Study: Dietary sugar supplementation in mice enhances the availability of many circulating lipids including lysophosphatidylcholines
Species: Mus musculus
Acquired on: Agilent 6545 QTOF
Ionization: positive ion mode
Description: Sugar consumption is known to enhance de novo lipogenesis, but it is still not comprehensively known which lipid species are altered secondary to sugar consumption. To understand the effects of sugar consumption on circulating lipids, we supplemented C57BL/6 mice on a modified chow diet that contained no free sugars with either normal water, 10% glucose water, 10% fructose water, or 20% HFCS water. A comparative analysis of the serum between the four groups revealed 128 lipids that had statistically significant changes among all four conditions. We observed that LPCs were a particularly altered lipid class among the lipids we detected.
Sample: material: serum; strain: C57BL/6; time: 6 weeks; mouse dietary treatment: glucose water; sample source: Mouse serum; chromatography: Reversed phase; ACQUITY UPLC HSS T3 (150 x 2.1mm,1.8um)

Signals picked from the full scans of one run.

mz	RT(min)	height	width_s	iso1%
891.5	16.25	3.5e2	9	-
484.4	16.25	3.0e2	8	-
603.5	16.27	1.4e3	6	52
817.6	16.27	5.9e2	7	-
818.1	16.27	5.3e2	6	-
886.6	16.27	3.8e2	6	-
863.6	16.28	6.4e2	4	71
880.6	16.29	7.6e2	6	57
885.5	16.30	8.9e2	5	-
898.6	16.30	7.6e2	6	49
199.0	16.30	3.3e2	5	-
907.5	16.30	3.1e2	3	-
846.5	16.31	8.1e2	5	49
522.6	16.31	6.9e2	6	-
738.5	16.31	5.9e2	5	-
1562.1	16.31	4.9e2	8	-
915.5	16.31	4.7e2	6	-
792.6	16.32	1.2e3	10	-
793.1	16.32	9.6e2	5	-
790.5	16.32	7.4e2	4	-
705.6	16.32	5.8e2	8	46
820.6	16.33	7.7e2	12	67
806.1	16.34	9.4e2	8	-
1588.1	16.34	5.4e2	8	98
1566.2	16.35	1.0e3	6	92
748.5	16.35	4.2e2	9	-
791.5	16.35	3.3e2	5	-
1480.1	16.36	1.4e3	6	99
682.6	16.36	1.2e3	5	45
1184.3	16.36	6.8e2	5	86
1563.1	16.36	5.9e2	7	-
795.1	16.36	4.0e2	5	-
1149.3	16.36	3.9e2	4	-
1184.8	16.37	8.9e2	7	49
1171.8	16.37	6.3e2	8	51
867.5	16.37	3.9e2	16	-
1148.8	16.37	3.8e2	5	-
1269.8	16.37	3.7e2	4	-
520.5	16.38	6.2e2	5	-
1171.3	16.38	4.8e2	6	107
1258.3	16.38	4.0e2	4	82
777.5	16.38	3.0e2	3	-
769.6	16.39	1.4e3	7	60
1538.6	16.39	7.9e2	5	67
1568.2	16.39	4.9e2	6	-
1247.8	16.39	3.5e2	3	-
1270.3	16.39	3.4e2	3	-
1189.3	16.39	2.9e2	3	-
1563.6	16.39	2.8e2	4	-
770.1	16.39	1.4e3	7	24
184.1	16.40	1.2e3	8	-
802.6	16.40	6.4e2	11	67
1193.8	16.40	4.9e2	5	-
1193.3	16.40	3.8e2	5	-
891.0	16.40	3.6e2	6	-
1258.8	16.40	3.4e2	5	-
1202.3	16.41	4.7e2	6	-
1201.8	16.41	3.4e2	4	-
978.5	16.42	1.2e3	12	-
838.5	16.43	1.3e3	12	47
916.5	16.43	8.2e2	16	-
1450.8	16.43	6.9e2	7	-
1428.9	16.44	7.8e2	6	77
879.5	16.44	4.5e2	8	-
835.6	16.44	4.0e2	7	-
660.5	16.44	3.1e2	5	-
979.5	16.44	6.0e2	12	-
1172.8	16.44	3.4e2	2	-
1451.8	16.45	7.1e2	6	-
1000.5	16.45	5.2e2	16	65
917.5	16.45	4.0e2	10	-
1454.9	16.45	2.4e2	3	-
821.6	16.46	6.7e2	3	-
813.6	16.47	3.1e2	4	-
933.5	16.49	3.0e2	3	-
821.6	16.53	1.5e3	3	-
332.3	16.53	5.9e2	7	-
842.6	16.53	5.1e2	4	-
983.5	16.53	3.7e2	4	-
484.4	16.53	3.2e2	6	-
874.6	16.54	1.3e3	6	44
1543.2	16.54	3.8e2	3	-
791.6	16.54	1.6e3	14	-
764.6	16.54	5.8e2	6	45
828.6	16.54	3.6e2	4	-
803.6	16.54	2.9e2	2	-
678.6	16.55	1.4e3	2	-
889.6	16.55	1.4e3	1	-
1172.8	16.55	6.3e2	2	-
1185.9	16.55	5.1e2	2	-
1005.5	16.55	3.0e2	3	-
710.5	16.56	4.3e2	5	-
891.5	16.57	1.3e3	8	-
724.5	16.57	1.1e3	6	54
812.6	16.57	1.0e3	7	48
842.6	16.57	9.5e2	7	43
794.1	16.57	8.4e2	10	-
700.6	16.57	4.3e2	8	-
1026.5	16.57	3.5e2	4	-
502.4	16.58	1.4e3	5	-
